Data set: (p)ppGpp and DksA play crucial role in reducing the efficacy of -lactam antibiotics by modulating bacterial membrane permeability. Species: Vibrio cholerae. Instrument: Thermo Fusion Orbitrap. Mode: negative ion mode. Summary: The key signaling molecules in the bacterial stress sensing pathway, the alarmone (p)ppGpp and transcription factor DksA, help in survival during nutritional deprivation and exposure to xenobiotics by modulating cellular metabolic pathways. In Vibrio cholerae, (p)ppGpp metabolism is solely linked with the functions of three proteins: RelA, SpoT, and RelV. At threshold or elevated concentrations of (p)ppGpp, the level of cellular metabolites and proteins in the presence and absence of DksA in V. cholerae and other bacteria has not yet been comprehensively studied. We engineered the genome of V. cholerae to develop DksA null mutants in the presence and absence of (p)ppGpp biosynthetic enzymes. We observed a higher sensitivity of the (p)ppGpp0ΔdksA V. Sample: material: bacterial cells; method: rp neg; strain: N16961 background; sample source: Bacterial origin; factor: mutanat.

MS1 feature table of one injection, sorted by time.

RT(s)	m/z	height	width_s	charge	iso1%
364	806.1324	1.8e4	5	-	-
364	90.7731	5.8e3	60	-	-
364	320.8865	5.5e3	128	-	-
364	151.0399	4.6e3	25	-	-
364	349.9122	4.5e3	57	-	-
364	442.0528	4.5e3	21	-	-
364	184.9503	4.0e3	43	-	-
364	186.9824	3.4e3	18	-	-
364	201.1133	3.4e3	28	-	-
364	74.0245	3.3e3	25	-	-
364	148.9389	3.2e3	23	-	-
366	91.0143	1.8e4	23	-	-
366	90.9931	1.7e4	16	-	-
366	225.9267	8.7e3	252	-	-
366	201.9061	8.7e3	220	-	-
366	684.3943	5.7e3	7	-	-
366	413.8815	3.5e3	30	-	-
366	553.8743	3.5e3	11	-	-
366	572.8522	3.4e3	25	-	-
368	230.9559	2.2e4	211	-	-
368	211.9181	9.1e3	248	-	-
368	365.8839	5.2e3	32	-	-
368	188.9980	4.1e3	35	-	-
368	145.9416	3.7e3	11	-	-
368	100.0038	3.7e3	21	-	-
368	123.9463	2.7e3	18	-	-
370	134.0471	3.2e4	16	-	-
370	197.0432	1.1e4	7	-	-
370	272.9122	3.9e3	16	-	-
370	424.9117	3.1e3	25	-	-
371	357.2145	1.7e4	7	-	-
371	536.8845	5.0e3	117	-	-
371	73.0293	3.9e3	37	-	-
371	222.9836	3.6e3	14	-	-
373	169.9917	2.1e4	7	-	-
373	191.0137	3.9e3	51	-	-
373	617.2253	3.7e3	25	-	-
375	427.2201	3.6e4	11	-	-
375	598.1610	1.8e4	7	-	-
375	147.9700	5.6e3	129	-	-
375	475.8375	4.4e3	76	-	-
375	216.8804	4.4e3	30	-	-
375	174.8284	3.9e3	14	-	-
375	232.9446	3.4e3	18	-	-
375	150.9987	2.8e3	23	-	-
377	96.9599	3.1e4	74	-	-
377	195.8552	7.7e3	126	-	-
377	91.2350	6.9e3	34	-	-
377	167.8366	5.3e3	48	-	-
377	150.9467	5.2e3	18	-	-
377	201.0768	4.9e3	25	-	-
377	90.7736	4.8e3	25	-	-
377	480.8865	4.8e3	32	-	-
377	320.9039	4.7e3	35	-	-
377	177.0404	4.3e3	64	-	-
377	387.8767	3.2e3	16	-	-
377	420.8415	3.2e3	7	-	-
377	182.8967	3.1e3	14	-	-
379	415.2201	1.5e4	5	-	-
379	91.0148	6.9e3	11	-	-
380	134.0471	3.2e4	154	-	-
380	243.1715	1.5e4	7	-	-
380	453.8676	4.8e3	30	-	-
380	187.9343	4.5e3	44	-	-
380	172.0979	4.3e3	21	-	-
380	376.9040	4.0e3	53	-	-
380	169.0506	3.5e3	23	-	-
382	101.0242	3.3e4	37	-	-
382	121.9439	2.5e4	147	-	-
382	453.0820	8.5e3	7	-	-
382	209.8338	6.3e3	58	-	-
382	222.9496	4.8e3	21	-	-
382	352.9123	4.3e3	12	-	-
382	230.8999	3.4e3	11	-	-
382	319.8895	2.9e3	12	-	-
382	169.8337	2.9e3	23	-	-
384	90.9926	1.5e4	12	-	-
384	91.0134	1.4e4	55	-	-
384	289.9345	4.1e3	39	-	-
384	267.0099	3.9e3	51	-	-
384	330.8709	3.7e3	16	-	-
384	169.0869	3.2e3	51	-	-
384	224.9087	2.9e3	25	-	-
384	237.9078	2.9e3	12	-	-
386	173.5495	6.4e3	28	-	-
386	313.8807	4.5e3	41	-	-
386	211.9146	3.9e3	32	-	-
386	218.9634	3.8e3	21	-	-
386	270.9710	3.3e3	21	-	-
387	124.0402	3.2e3	11	-	-
389	663.3035	2.0e4	11	-	-
389	832.0774	1.5e4	7	-	-
389	850.0883	1.0e4	11	-	-
389	498.9160	4.1e3	27	-	-
389	413.8817	3.7e3	41	-	-
389	299.9312	3.5e3	23	-	-
391	121.0293	3.6e4	28	-	-
391	507.8759	5.4e3	85	-	-
391	578.8694	4.5e3	53	-	-
391	146.0458	3.8e3	18	-	-
393	176.9603	6.3e3	85	-	-
393	339.8835	2.7e3	16	-	-
393	148.9388	2.4e3	12	-	-
394	358.1986	1.4e4	7	-	-
394	174.8287	4.9e3	28	-	-
394	222.9499	4.8e3	32	-	-
394	191.8551	3.3e3	19	-	-
396	163.0400	1.4e4	14	-	-
396	153.0192	1.2e4	7	-	-
396	417.8998	5.4e3	92	-	-
396	146.9488	2.4e3	11	-	-
398	121.9439	2.8e4	35	-	-
398	332.1617	2.5e4	7	-	-
398	199.0976	8.4e3	37	-	-
398	269.2124	4.3e3	35	-	-
398	141.8680	4.2e3	14	-	-
398	401.8527	3.5e3	21	-	-
398	424.9117	2.8e3	9	-	-
400	453.0820	1.0e4	5	-	-
400	439.0861	5.6e3	14	-	-
400	173.1182	4.0e3	39	-	-
400	159.9818	3.8e3	21	-	-
400	321.9045	3.3e3	51	-	-
402	330.2037	1.4e4	11	-	-
402	131.0712	1.2e4	197	-	-
402	149.0029	3.0e3	14	-	-
402	292.9869	2.8e3	18	-	-
403	311.1591	2.4e4	7	-	-
403	456.8615	3.9e3	27	-	-
403	131.9799	3.7e3	41	-	-
403	117.9189	3.3e3	16	-	-
403	236.9992	3.1e3	19	-	-
405	556.2991	3.3e4	5	-	-
405	159.0662	3.3e4	12	-	-
405	141.0556	2.1e4	27	-	-
405	140.9860	1.7e4	227	-	-
405	472.2417	1.1e4	7	-	-
405	159.9862	4.3e3	71	-	-
405	228.9029	4.1e3	48	-	-
405	433.8367	3.2e3	21	-	-
407	286.1775	8.6e3	9	-	-
407	525.1284	4.4e3	23	-	-
407	667.8586	4.1e3	41	-	-
407	142.9925	3.3e3	30	-	-
409	390.2038	2.3e4	7	-	-
409	177.9570	1.4e4	218	-	-
409	420.8415	4.2e3	21	-	-
409	172.9412	3.5e3	30	-	-
410	230.9000	3.4e3	16	-	-
410	388.8740	3.0e3	11	-	-
412	538.8452	4.0e3	11	-	-
414	112.9997	1.1e4	14	-	-
414	90.9951	9.4e3	43	-	-
414	216.8772	4.1e3	41	-	-
414	303.8963	4.1e3	34	-	-
414	182.8966	4.1e3	28	-	-
414	218.9344	3.1e3	18	-	-
414	254.9392	2.8e3	19	-	-
416	344.1829	2.0e4	14	-	-
416	326.2088	1.1e4	11	-	-
416	107.9936	4.5e3	28	-	-
416	163.9287	4.1e3	37	-	-
416	215.0926	3.4e3	21	-	-
416	239.9876	3.3e3	19	-	-
416	381.8682	3.2e3	18	-	-
417	280.9385	7.1e3	158	-	-
417	185.9112	3.9e3	39	-	-
417	91.0545	3.4e3	12	-	-
417	88.9879	3.2e3	12	-	-
419	154.9741	2.5e4	158	-	-
419	114.9897	8.8e3	21	-	-
419	229.9374	4.4e3	48	-	-
419	525.8671	4.0e3	25	-	-
419	524.8490	3.7e3	12	-	-
419	235.0036	3.2e3	14	-	-
421	740.2936	1.5e4	5	-	-
421	358.1809	6.3e3	12	-	-
421	461.8817	4.5e3	11	-	-
421	243.9471	4.5e3	50	-	-
421	338.9889	3.8e3	28	-	-
421	329.8492	3.5e3	14	-	-
423	90.9952	1.0e4	92	-	-
423	174.8284	5.1e3	32	-	-
423	193.0353	5.0e3	76	-	-
423	299.0162	4.3e3	19	-	-
423	274.0159	3.4e3	14	-	-
423	492.8989	3.0e3	14	-	-
425	165.0193	2.6e4	12	-	-
425	154.0144	1.6e4	21	-	-
425	231.9436	1.4e4	204	-	-
425	193.0093	4.5e3	18	-	-
425	365.8887	3.2e3	21	-	-
426	146.9828	5.4e3	66	-	-
426	598.8543	4.6e3	44	-	-
426	464.8788	4.3e3	34	-	-
426	151.0400	4.0e3	25	-	-
426	173.1182	3.8e3	14	-	-
426	475.8376	3.4e3	18	-	-
426	325.9014	3.0e3	9	-	-
426	390.8808	2.9e3	18	-	-
